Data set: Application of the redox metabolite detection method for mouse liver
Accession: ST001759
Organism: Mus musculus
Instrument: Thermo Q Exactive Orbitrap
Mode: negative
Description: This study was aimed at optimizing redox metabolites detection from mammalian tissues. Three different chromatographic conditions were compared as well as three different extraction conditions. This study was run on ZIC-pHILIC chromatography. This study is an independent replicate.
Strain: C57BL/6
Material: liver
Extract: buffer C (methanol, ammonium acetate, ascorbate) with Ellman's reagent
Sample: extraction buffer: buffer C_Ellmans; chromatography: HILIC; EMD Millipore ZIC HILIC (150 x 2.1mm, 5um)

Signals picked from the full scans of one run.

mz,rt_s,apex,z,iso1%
155.036,5,2.2e5,-,-
246.088,5,3.4e4,-,-
156.032,6,4.0e4,-,-
279.100,6,3.3e4,-,-
200.094,6,3.2e4,-,-
140.978,8,4.3e4,-,-
214.110,8,3.4e4,-,-
100.004,9,4.1e4,-,-
135.941,9,3.7e4,-,-
218.057,9,3.7e4,-,-
185.047,11,9.4e4,-,-
174.031,11,4.4e4,-,-
111.045,11,3.2e4,-,-
252.089,12,3.6e4,-,-
135.940,12,4.9e4,-,-
282.136,12,3.2e4,-,-
185.118,14,4.2e4,-,-
109.077,14,4.0e4,-,-
148.015,14,3.6e4,-,-
209.058,14,3.4e4,-,-
161.009,14,3.3e4,-,-
92.022,15,3.8e4,-,-
123.031,15,3.8e4,-,-
149.083,15,3.8e4,-,-
282.100,15,3.7e4,-,-
197.987,15,3.3e4,-,-
108.028,17,7.1e4,-,-
161.083,17,4.1e4,-,-
140.047,17,3.4e4,-,-
156.067,17,3.3e4,-,-
138.938,17,3.2e4,-,-
197.083,18,3.8e4,-,-
133.077,18,3.3e4,-,-
227.058,20,3.3e4,-,-
135.950,21,4.6e4,-,-
202.099,21,3.7e4,-,-
132.020,23,1.4e5,-,-
248.973,23,1.4e5,-,-
170.028,23,4.4e4,-,-
162.894,23,3.2e4,-,-
118.005,24,1.8e5,-,-
82.041,24,3.6e4,-,-
186.067,24,3.4e4,-,-
108.020,27,9.8e4,-,-
241.073,27,3.6e4,-,-
93.009,29,4.5e5,-,-
122.036,29,4.1e5,-,-
121.004,29,7.1e4,-,-
216.089,30,3.3e4,-,-
141.067,32,3.7e4,-,-
88.988,35,4.0e4,-,-
149.995,38,4.2e4,-,-
201.042,38,3.4e4,-,-
123.031,38,3.2e4,-,-
197.987,38,3.2e4,-,-
230.105,38,3.2e4,-,-
127.051,40,3.8e4,-,-
152.047,41,6.4e4,-,-
127.076,41,4.2e4,-,-
223.134,41,3.7e4,-,-
93.019,41,3.6e4,-,-
135.940,44,5.1e4,-,-
174.031,44,3.2e4,-,-
169.016,44,3.1e4,-,-
183.103,47,3.3e4,-,-
149.047,47,3.2e4,-,-
109.077,49,3.6e4,-,-
135.950,50,5.2e4,-,-
182.989,52,3.5e4,-,-
147.068,52,3.3e4,-,-
182.010,52,3.2e4,-,-
130.051,53,4.3e4,-,-
191.058,55,3.8e4,-,-
207.139,55,3.2e4,-,-
198.078,56,3.7e4,-,-
110.940,56,3.5e4,-,-
135.045,58,5.4e4,-,-
135.940,58,5.0e4,-,-
131.949,58,3.5e4,-,-
224.931,59,5.6e4,-,-
117.021,59,5.4e4,-,-
134.895,59,4.3e4,-,-
199.098,59,3.9e4,-,-
215.093,59,3.5e4,-,-
127.051,59,3.2e4,-,-
180.042,59,3.2e4,-,-
161.009,62,4.3e4,-,-
137.967,64,3.9e4,-,-
213.078,64,3.7e4,-,-
113.061,67,3.6e4,-,-
135.941,68,3.8e4,-,-
131.071,68,3.4e4,-,-
290.902,71,4.1e4,-,-
89.024,71,2.9e5,-,-
186.933,71,5.3e4,-,-
135.950,71,5.1e4,-,-
169.098,71,4.1e4,-,-
193.073,71,3.5e4,-,-
108.028,73,3.6e4,-,-
200.912,73,3.5e4,-,-
182.989,73,3.2e4,-,-
345.868,74,3.3e4,-,-
116.929,76,4.3e5,-,-
169.123,76,3.8e4,-,-
206.057,76,3.6e4,-,-
193.062,76,3.5e4,-,-
272.883,77,4.3e4,-,-
157.052,77,3.9e4,-,-
112.004,80,3.4e4,-,-
193.073,82,3.6e4,-,-
116.929,83,3.7e5,-,-
72.993,83,3.2e4,-,-
184.938,85,1.3e5,-,-
90.971,85,6.7e4,-,-
189.078,85,3.6e4,-,-
220.073,85,3.3e4,-,-
244.985,85,3.2e4,-,-
140.978,88,5.7e4,-,-
206.950,88,4.3e4,-,-
137.967,89,3.5e4,-,-
107.050,91,3.6e4,-,-
199.098,91,3.3e4,-,-
298.914,92,3.4e4,-,-
188.939,94,7.4e4,-,-
135.951,94,4.4e4,-,-
204.913,95,6.8e4,-,-
105.936,95,5.3e4,-,-
228.932,97,5.9e4,-,-
156.941,97,4.4e4,-,-
343.873,97,4.0e4,-,-
194.082,98,3.9e4,-,-
135.940,100,3.9e4,-,-
116.080,100,3.5e4,-,-
132.040,100,3.4e4,-,-
196.011,101,3.6e4,-,-
103.040,101,3.5e4,-,-
834.533,104,4.7e5,1,50
817.507,104,4.2e5,1,51
810.534,104,3.9e5,1,46
745.506,104,3.4e5,1,60
465.305,104,3.4e5,1,28
773.539,104,2.4e5,1,42
771.523,104,2.0e5,1,49
883.539,104,2.0e5,1,59
461.249,104,1.7e5,2,48
462.257,104,1.4e5,2,40
769.508,104,1.2e5,1,49
841.509,104,1.1e5,-,-
795.522,104,9.6e4,1,67
793.506,104,9.6e4,-,-
791.492,104,7.9e4,1,57
843.523,104,6.5e4,-,-
839.493,104,5.2e4,-,-
815.491,104,4.3e4,-,-
92.022,104,3.7e4,-,-
459.294,106,2.6e5,1,23
404.761,106,9.9e4,2,80
402.746,106,5.1e4,-,-
473.310,106,5.1e4,1,39
618.480,106,4.8e4,1,48
574.452,106,4.3e4,1,43
806.502,106,2.9e5,1,51
788.526,106,2.6e5,1,52
627.502,106,2.3e5,1,50
782.503,106,2.2e5,1,52
833.522,106,1.5e5,-,-
736.523,106,1.4e5,-,-
416.761,106,1.3e5,2,54
390.746,106,6.5e4,2,34
403.247,106,4.2e4,-,-
149.097,106,4.2e4,-,-
604.462,106,4.2e4,-,-
337.311,106,3.5e4,-,-
321.211,107,3.7e4,-,-
498.930,107,9.5e4,-,-
421.227,107,7.8e4,1,25
791.546,107,6.9e4,-,-
337.206,107,6.0e4,-,-
945.360,107,5.1e4,-,-
327.180,107,4.3e4,-,-
309.223,107,3.8e4,-,-
128.997,107,3.6e4,-,-
381.232,107,3.2e4,-,-
397.227,109,5.5e4,-,-
311.296,109,5.5e4,-,-
357.280,109,4.9e4,-,-
432.222,110,1.3e5,1,25
355.265,110,4.8e4,-,-
285.222,110,3.9e4,-,-
329.249,110,3.9e5,1,25
297.153,110,3.2e5,1,19
894.591,110,2.9e5,1,56
309.280,110,2.9e5,-,-
309.174,110,2.2e5,1,14
555.274,110,1.6e5,-,-
736.495,110,1.3e5,1,45
353.201,110,1.2e5,1,23
536.504,110,1.1e5,1,37
760.497,110,1.1e5,1,57
223.028,110,1.1e5,-,-
